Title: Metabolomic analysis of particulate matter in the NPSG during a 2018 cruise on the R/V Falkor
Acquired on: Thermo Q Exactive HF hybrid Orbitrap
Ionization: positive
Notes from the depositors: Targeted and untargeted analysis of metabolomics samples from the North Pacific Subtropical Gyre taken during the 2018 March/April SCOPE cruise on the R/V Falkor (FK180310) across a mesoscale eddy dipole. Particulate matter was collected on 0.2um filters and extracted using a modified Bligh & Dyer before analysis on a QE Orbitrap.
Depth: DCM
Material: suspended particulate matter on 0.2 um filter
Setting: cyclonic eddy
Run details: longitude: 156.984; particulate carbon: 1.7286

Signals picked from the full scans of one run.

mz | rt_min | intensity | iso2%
527.825 | 20.58 | 1.2e5 | -
695.790 | 20.60 | 1.4e5 | -
768.781 | 20.60 | 1.4e5 | -
398.847 | 20.61 | 1.9e5 | -
544.829 | 20.61 | 1.6e5 | -
540.349 | 20.61 | 1.6e5 | -
613.840 | 20.61 | 1.4e5 | -
142.967 | 20.61 | 1.2e5 | -
209.942 | 20.61 | 1.2e5 | -
668.295 | 20.63 | 1.5e5 | -
846.749 | 20.63 | 1.4e5 | -
851.793 | 20.63 | 1.1e5 | -
358.854 | 20.64 | 1.9e5 | -
876.277 | 20.64 | 1.4e5 | -
234.077 | 20.64 | 1.3e5 | -
730.296 | 20.64 | 1.3e5 | -
629.844 | 20.67 | 2.3e5 | -
600.815 | 20.67 | 2.1e5 | -
578.834 | 20.67 | 1.9e5 | -
509.349 | 20.67 | 1.6e5 | -
214.940 | 20.67 | 1.5e5 | -
821.763 | 20.69 | 1.6e5 | -
549.805 | 20.70 | 1.6e5 | -
814.278 | 20.70 | 1.3e5 | -
128.845 | 20.71 | 2.5e5 | -
635.822 | 20.71 | 1.6e5 | -
622.798 | 20.71 | 1.4e5 | -
98.072 | 20.71 | 1.2e5 | -
767.310 | 20.71 | 1.0e5 | -
611.805 | 20.73 | 2.1e5 | -
194.118 | 20.73 | 1.5e5 | -
233.991 | 20.73 | 1.4e5 | -
60.045 | 20.74 | 3.1e5 | -
582.340 | 20.74 | 2.4e5 | -
128.877 | 20.74 | 1.6e5 | -
868.730 | 20.74 | 1.4e5 | -
129.031 | 20.76 | 2.1e5 | -
551.340 | 20.76 | 2.0e5 | -
683.328 | 20.76 | 1.8e5 | -
822.746 | 20.76 | 1.7e5 | -
